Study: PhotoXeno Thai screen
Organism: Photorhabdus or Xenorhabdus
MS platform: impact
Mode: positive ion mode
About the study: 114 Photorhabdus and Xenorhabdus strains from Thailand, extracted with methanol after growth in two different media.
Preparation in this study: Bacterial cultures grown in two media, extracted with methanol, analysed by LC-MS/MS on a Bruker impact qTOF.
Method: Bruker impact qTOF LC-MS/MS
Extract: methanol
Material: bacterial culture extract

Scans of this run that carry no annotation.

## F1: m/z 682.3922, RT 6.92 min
102.067 37
124.079 34
133.085 99
146.094 29
155.098 45
177.112 100
199.125 25
221.138 42
243.151 34
265.164 26

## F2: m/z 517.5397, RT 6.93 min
102.066 44
124.080 43
133.085 100
146.094 27
155.098 36
166.090 18
168.107 21
177.112 67
199.126 20
221.139 27

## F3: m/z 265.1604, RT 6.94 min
167.060 65
168.952 17
185.071 35
191.086 15
192.092 46
195.097 14
199.932 16
223.086 100
224.088 19
263.237 14

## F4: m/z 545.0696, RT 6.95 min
102.066 42
124.080 44
133.085 100
146.093 31
155.099 34
168.106 12
177.112 62
199.125 23
221.138 31
265.165 13

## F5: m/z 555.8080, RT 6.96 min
102.066 40
124.080 45
133.085 100
144.076 20
146.093 26
155.099 29
166.090 24
177.112 63
221.139 25
555.807 24

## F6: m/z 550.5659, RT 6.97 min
102.066 38
124.080 41
133.085 100
144.076 28
146.093 29
155.099 29
166.090 33
177.112 63
188.103 28
221.138 25

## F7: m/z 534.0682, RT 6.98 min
102.066 50
124.080 56
133.085 100
146.093 41
155.099 40
177.112 82
199.125 31
221.139 34
243.151 18
265.164 12

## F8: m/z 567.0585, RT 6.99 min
102.066 39
124.080 41
133.085 100
144.076 23
146.093 30
155.099 32
166.090 25
177.112 62
221.138 31
567.065 28

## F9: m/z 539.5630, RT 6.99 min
102.066 51
124.080 74
133.085 100
146.093 40
155.099 40
166.089 20
168.107 26
177.113 83
199.124 28
221.139 37

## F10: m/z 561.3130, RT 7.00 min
102.066 39
124.080 51
133.085 100
144.076 32
146.093 30
155.098 31
166.090 31
177.112 67
188.103 24
221.139 31

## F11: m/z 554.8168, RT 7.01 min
102.067 41
124.080 47
133.085 100
146.093 31
155.099 39
168.107 16
177.112 68
199.125 27
221.139 34
265.165 15

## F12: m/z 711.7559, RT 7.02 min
102.067 56
124.078 39
133.085 100
146.094 28
155.097 39
177.111 74
199.125 39
221.138 42
232.131 28
243.151 28

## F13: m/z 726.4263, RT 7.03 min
124.080 48
133.086 92
146.093 34
155.098 60
166.090 27
177.112 100
199.125 31
221.138 38
243.152 25
265.164 37

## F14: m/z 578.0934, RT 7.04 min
102.066 42
124.080 46
133.085 100
146.093 33
155.098 39
177.112 72
199.125 27
221.139 35
243.151 17
265.165 17

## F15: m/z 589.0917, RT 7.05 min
102.066 39
124.080 43
133.085 100
146.093 33
155.099 35
168.107 15
177.112 62
199.125 25
221.138 29
243.151 17

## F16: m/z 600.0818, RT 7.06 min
102.066 34
124.080 45
133.085 100
144.076 22
146.093 31
155.098 33
166.090 26
177.112 66
221.138 30
600.084 23

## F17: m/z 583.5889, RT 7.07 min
102.066 34
124.080 43
133.085 100
144.076 20
146.094 32
155.099 35
166.090 20
177.112 71
199.125 29
221.138 36

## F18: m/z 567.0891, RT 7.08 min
102.066 46
124.080 41
133.085 100
146.093 36
155.099 32
177.112 63
199.126 27
221.138 35
265.165 23
565.372 41

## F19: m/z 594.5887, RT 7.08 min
102.066 42
124.080 44
133.085 100
144.077 28
146.093 31
155.099 33
166.090 31
177.112 68
199.125 25
221.138 34

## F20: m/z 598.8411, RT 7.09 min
102.066 37
124.080 43
133.085 100
146.093 30
155.098 38
177.112 63
199.125 26
221.139 35
243.152 17
265.164 16

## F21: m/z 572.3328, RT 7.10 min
102.066 57
124.081 52
133.085 100
144.077 26
146.093 31
155.098 27
166.090 22
177.112 80
199.125 31
221.138 28

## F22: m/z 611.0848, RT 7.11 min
102.066 40
124.080 42
133.085 100
146.093 33
155.098 33
177.112 73
199.125 28
221.138 34
243.151 18
265.165 18

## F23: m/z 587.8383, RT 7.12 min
102.066 42
124.079 41
133.085 100
146.093 31
155.099 49
168.107 23
177.112 86
199.125 31
221.138 42
243.151 26

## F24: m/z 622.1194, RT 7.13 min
102.066 36
124.080 45
133.085 100
146.093 35
155.098 37
177.112 69
199.125 32
221.138 36
243.151 19
265.165 21

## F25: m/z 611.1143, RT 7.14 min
102.067 33
124.080 44
133.085 100
146.093 33
155.099 43
168.107 19
177.112 65
199.125 29
221.139 34
243.152 19

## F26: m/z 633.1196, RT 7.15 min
102.066 38
124.080 38
133.085 100
146.093 31
155.098 36
177.112 74
199.125 24
221.138 37
243.152 16
265.164 16

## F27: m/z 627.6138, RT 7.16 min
102.067 32
124.080 40
133.085 100
144.077 20
146.094 32
155.099 37
166.090 25
177.113 69
199.125 29
221.139 35

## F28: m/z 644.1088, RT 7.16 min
102.066 36
124.080 42
133.085 100
146.093 34
155.098 32
177.112 66
199.126 26
221.138 33
243.152 16
265.164 16

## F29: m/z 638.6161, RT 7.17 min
102.066 30
124.080 41
133.085 100
144.076 20
146.093 31
155.098 31
166.090 21
177.112 68
199.125 25
221.139 35

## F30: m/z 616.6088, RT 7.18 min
102.066 50
124.080 64
133.085 100
144.075 38
146.093 36
155.098 57
166.090 31
177.113 99
188.103 31
221.138 47

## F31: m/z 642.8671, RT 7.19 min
102.066 38
124.080 45
133.085 100
146.093 33
155.099 39
177.112 71
199.125 31
221.138 39
243.151 21
265.165 20

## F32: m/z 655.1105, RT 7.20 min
102.066 31
124.080 38
133.085 100
146.094 28
155.099 34
168.107 18
177.112 59
199.125 24
221.138 32
265.165 19

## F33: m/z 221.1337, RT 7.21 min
105.068 30
107.050 28
115.055 32
122.057 21
134.025 21
134.954 26
143.988 22
191.086 100
192.095 44
204.094 35

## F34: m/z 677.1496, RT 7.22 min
102.066 32
124.080 41
133.085 100
146.093 33
155.098 36
177.112 73
199.125 30
221.138 33
243.151 18
265.165 20

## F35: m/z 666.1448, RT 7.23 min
102.066 32
124.080 33
133.085 100
146.093 25
155.099 34
168.107 17
177.112 61
199.125 27
221.138 35
265.165 16

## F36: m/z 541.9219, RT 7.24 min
102.067 51
124.080 55
133.085 100
146.093 42
155.099 38
168.107 19
177.112 68
199.125 25
221.138 28
265.164 13

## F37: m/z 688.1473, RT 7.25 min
102.066 34
124.080 40
133.085 100
146.093 27
155.099 28
168.107 16
177.112 64
199.125 26
221.139 36
265.164 17

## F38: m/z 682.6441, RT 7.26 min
102.066 33
124.080 35
133.085 100
144.076 20
146.093 25
155.098 24
177.112 65
188.103 21
199.126 26
221.139 36

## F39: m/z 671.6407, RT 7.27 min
102.066 36
124.080 29
133.086 100
144.076 26
146.093 34
155.098 33
166.091 22
177.112 67
221.139 35
669.453 22

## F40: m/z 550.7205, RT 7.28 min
102.067 55
124.080 54
133.085 100
146.093 40
155.098 46
166.090 16
168.107 20
177.112 77
199.125 24
221.138 32

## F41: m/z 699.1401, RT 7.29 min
102.067 34
124.080 42
133.085 100
146.093 40
155.098 45
177.112 83
199.126 39
221.138 38
243.151 27
265.165 26

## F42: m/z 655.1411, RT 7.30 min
102.067 45
124.079 43
133.085 100
146.092 30
155.100 24
166.091 24
177.112 77
188.103 36
221.139 39
265.165 21

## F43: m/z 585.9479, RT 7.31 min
102.067 47
124.080 47
133.085 100
146.093 34
155.099 30
168.107 18
177.112 64
199.125 26
221.138 33
243.152 15

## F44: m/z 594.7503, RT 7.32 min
102.066 43
124.080 49
133.085 100
146.093 35
155.098 31
166.090 15
168.107 19
177.112 64
199.125 20
221.138 30

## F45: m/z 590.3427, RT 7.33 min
102.066 45
124.080 48
133.085 100
144.076 15
146.093 38
155.098 33
168.107 18
177.112 60
199.125 21
221.138 27

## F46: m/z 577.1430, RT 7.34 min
102.066 47
124.080 53
133.085 100
146.093 45
155.099 38
166.091 19
168.107 20
177.112 68
199.125 22
221.139 28

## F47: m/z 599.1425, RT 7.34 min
102.066 44
124.080 49
133.085 100
146.093 36
155.099 31
168.107 16
177.112 64
199.125 23
221.139 33
243.151 14

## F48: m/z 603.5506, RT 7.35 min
102.066 40
124.080 46
133.085 100
146.093 36
155.098 33
168.107 19
177.112 65
199.125 23
221.138 32
243.151 16

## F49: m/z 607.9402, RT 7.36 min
102.066 45
124.080 53
133.085 100
146.093 39
155.098 31
168.107 21
177.112 64
199.125 26
221.138 33
265.165 16

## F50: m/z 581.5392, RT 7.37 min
102.066 40
124.080 50
133.086 100
146.093 32
155.099 33
168.107 18
177.112 61
190.120 14
199.125 22
221.138 34

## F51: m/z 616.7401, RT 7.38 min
102.066 48
124.080 47
133.085 100
146.093 39
155.098 33
168.107 17
177.112 61
199.125 22
221.139 34
265.165 14

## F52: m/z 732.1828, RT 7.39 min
124.080 36
133.085 100
146.093 26
155.099 21
168.106 18
177.112 58
188.103 19
199.126 18
221.138 29
243.150 18

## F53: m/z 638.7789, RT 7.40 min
102.066 38
124.080 43
133.085 100
146.093 34
155.098 33
168.107 19
177.112 66
199.125 24
221.138 35
243.152 15

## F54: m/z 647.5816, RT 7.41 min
102.066 41
124.080 43
133.085 100
146.093 38
155.099 31
166.090 16
168.106 18
177.112 62
199.125 24
221.139 32

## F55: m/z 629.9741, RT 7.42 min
102.066 46
124.080 52
133.085 100
146.093 37
155.098 30
166.090 18
168.107 19
177.112 64
199.125 30
221.139 32

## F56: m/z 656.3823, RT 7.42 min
102.066 37
124.080 45
133.085 100
146.093 34
155.099 28
166.090 21
168.107 22
177.112 66
199.125 22
221.138 32

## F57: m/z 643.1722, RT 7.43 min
102.066 37
124.080 46
133.085 100
146.093 33
155.099 30
168.107 20
177.112 63
199.126 22
221.139 39
243.151 16

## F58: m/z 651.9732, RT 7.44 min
102.066 40
124.080 49
133.085 100
146.093 31
155.098 32
168.106 22
177.112 63
199.125 24
221.139 33
265.164 20

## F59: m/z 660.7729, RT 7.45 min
102.066 39
124.080 58
133.085 100
146.093 36
155.098 28
168.107 16
177.112 64
199.125 19
221.138 33
243.151 17

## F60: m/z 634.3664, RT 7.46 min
102.066 47
124.081 39
133.085 100
144.077 21
146.093 34
155.098 28
166.089 18
177.112 64
199.125 29
221.138 29

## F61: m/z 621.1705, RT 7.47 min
102.067 42
124.080 51
133.085 100
146.093 39
155.098 27
166.091 15
168.107 26
177.112 69
199.126 19
221.139 26

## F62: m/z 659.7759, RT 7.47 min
102.066 31
124.080 33
133.085 100
146.093 31
155.099 31
166.090 24
168.107 17
177.112 54
199.126 22
221.138 27

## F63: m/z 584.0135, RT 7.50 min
102.066 51
124.080 58
133.085 100
144.076 14
146.093 37
155.099 36
168.107 20
177.112 67
199.125 25
221.139 30

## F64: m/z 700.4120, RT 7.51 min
102.066 36
124.080 42
133.085 100
144.076 17
146.093 32
155.098 27
168.106 18
177.112 59
199.125 26
221.139 25

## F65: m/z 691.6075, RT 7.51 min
102.066 30
124.080 33
133.085 100
144.076 23
146.093 36
155.098 22
166.090 27
168.107 24
177.112 57
221.138 28

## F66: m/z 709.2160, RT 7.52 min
102.067 34
124.080 36
133.085 100
146.093 40
155.099 30
166.090 21
177.112 61
199.125 18
221.139 30
265.165 20

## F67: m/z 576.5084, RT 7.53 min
102.066 54
124.080 57
133.085 100
146.093 47
155.098 34
166.090 25
168.107 22
177.112 65
199.125 28
221.139 32

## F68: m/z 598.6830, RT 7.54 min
102.066 46
124.080 61
133.085 100
146.093 42
155.098 32
166.090 15
168.107 23
177.112 69
199.125 24
221.138 32

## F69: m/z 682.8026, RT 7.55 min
102.066 41
124.080 44
133.085 100
146.093 35
155.099 31
177.113 71
199.125 25
221.138 42
243.151 15
265.164 18

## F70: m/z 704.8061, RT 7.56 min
102.067 35
124.080 48
133.085 100
146.093 35
155.099 29
177.112 70
188.104 20
210.116 18
221.138 37
232.129 18

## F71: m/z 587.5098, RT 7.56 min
102.066 46
124.080 55
133.085 100
146.093 39
155.099 30
168.107 21
177.112 60
199.125 19
221.138 32
265.165 12

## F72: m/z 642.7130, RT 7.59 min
102.066 48
124.080 49
133.085 100
146.093 38
155.098 27
166.090 18
168.107 20
177.112 64
199.125 22
221.138 27

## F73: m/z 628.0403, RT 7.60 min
102.067 45
124.080 51
133.085 100
146.093 40
155.098 30
166.090 19
168.107 21
177.112 65
199.125 23
221.138 28

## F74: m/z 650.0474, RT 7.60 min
102.066 46
124.080 53
133.085 100
144.076 17
146.093 39
155.098 24
168.107 20
177.112 61
199.125 24
221.138 32

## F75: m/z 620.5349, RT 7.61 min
102.066 43
124.080 47
133.085 100
144.076 16
146.093 40
155.098 23
168.107 19
177.112 55
199.126 15
221.138 29

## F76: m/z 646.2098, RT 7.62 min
102.067 49
124.080 49
133.085 100
144.077 16
146.093 37
155.098 34
168.107 23
177.112 68
199.125 20
221.138 34

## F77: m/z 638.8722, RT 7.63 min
102.066 52
124.080 57
133.085 100
146.093 39
155.099 27
166.090 19
168.108 23
177.112 70
199.125 19
221.139 26

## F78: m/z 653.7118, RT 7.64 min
102.066 59
117.090 10
124.080 56
133.085 100
144.076 25
146.093 28
155.098 14
166.090 12
168.107 12
177.112 40

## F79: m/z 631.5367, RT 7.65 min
102.066 56
124.080 53
133.085 100
146.093 42
155.098 35
168.107 25
177.112 72
188.103 19
199.125 24
221.139 30

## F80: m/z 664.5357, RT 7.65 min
102.066 62
124.080 56
133.085 100
144.077 26
146.093 29
155.099 16
166.090 22
168.107 11
177.112 42
188.104 11

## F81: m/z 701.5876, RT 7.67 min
102.066 60
117.090 12
124.080 54
133.085 100
144.076 26
146.093 35
155.098 15
166.090 18
177.112 40
188.103 16

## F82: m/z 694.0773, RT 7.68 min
102.066 63
124.080 59
133.085 100
144.076 20
146.093 37
155.098 19
166.090 18
168.107 14
177.112 43
210.116 12

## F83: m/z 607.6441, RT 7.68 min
102.066 86
124.080 70
133.085 100
144.076 20
146.093 27
155.099 13
166.090 16
168.106 11
177.112 38
188.103 10

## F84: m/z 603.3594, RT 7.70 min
102.066 72
117.090 11
124.080 59
133.085 100
144.076 16
146.093 29
155.099 18
166.090 13
177.112 34
188.104 10

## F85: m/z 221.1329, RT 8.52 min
103.054 18
115.052 16
123.008 13
129.068 14
134.956 36
147.038 19
164.941 15
191.087 100
192.090 17
202.076 17

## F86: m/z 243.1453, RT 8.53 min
98.058 61
116.968 27
120.081 89
123.003 55
134.979 28
154.073 100
166.995 33
168.915 30
204.095 39
217.134 22

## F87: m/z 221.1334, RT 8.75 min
102.915 22
115.055 30
121.026 26
121.064 29
130.966 22
134.956 34
165.069 24
191.084 100
192.092 67
203.082 24

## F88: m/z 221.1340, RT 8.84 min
97.992 12
101.949 14
127.999 11
129.069 14
134.956 22
165.060 11
189.068 26
191.086 100
192.091 29
193.095 13

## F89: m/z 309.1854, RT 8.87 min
134.959 6
136.974 33
140.050 9
152.945 9
154.943 9
154.984 8
167.060 100
168.062 10
185.071 23
209.121 10

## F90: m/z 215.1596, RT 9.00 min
98.059 55
115.093 17
127.056 17
138.127 33
139.000 26
154.072 19
162.975 19
191.085 100
192.093 19
212.148 37

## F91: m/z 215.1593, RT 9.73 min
98.060 100
110.057 21
111.043 21
115.091 23
139.130 22
150.090 22
155.072 20
191.084 66
203.086 21
211.140 29

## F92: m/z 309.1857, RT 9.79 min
103.007 12
136.974 100
137.014 12
146.951 12
149.941 14
152.944 36
153.947 12
161.093 17
163.959 14
209.119 12

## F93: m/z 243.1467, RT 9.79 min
97.966 16
98.059 93
102.930 17
103.053 25
104.057 20
111.039 18
120.080 100
123.005 21
154.071 40
180.984 21

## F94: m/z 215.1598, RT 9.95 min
98.060 100
134.956 33
140.054 31
143.041 42
154.076 31
166.124 34
173.943 24
191.085 29
194.119 25
211.144 37

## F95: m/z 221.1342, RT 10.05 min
104.927 19
118.998 27
123.096 20
134.955 32
135.044 38
135.112 21
163.040 27
165.070 33
191.086 100
192.092 40

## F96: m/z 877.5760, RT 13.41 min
99.079 4
102.067 4
115.074 3
117.090 9
124.080 4
133.085 13
144.076 5
166.090 4
177.112 6
877.579 100

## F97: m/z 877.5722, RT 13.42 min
99.079 3
102.067 2
115.075 3
117.090 8
124.080 4
133.085 12
144.077 4
166.090 3
177.112 6
877.579 100

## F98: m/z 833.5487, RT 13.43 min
99.079 9
102.067 14
117.090 23
124.080 13
133.085 33
144.076 11
146.093 7
166.090 10
177.112 16
833.555 100

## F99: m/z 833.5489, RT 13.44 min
99.079 8
102.067 10
117.090 19
124.080 10
133.085 30
144.076 10
166.090 7
177.113 13
188.104 7
833.555 100

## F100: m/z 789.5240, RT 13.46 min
99.079 6
102.066 13
117.090 16
124.080 10
133.085 28
144.076 7
146.093 6
166.090 6
177.112 12
789.530 100
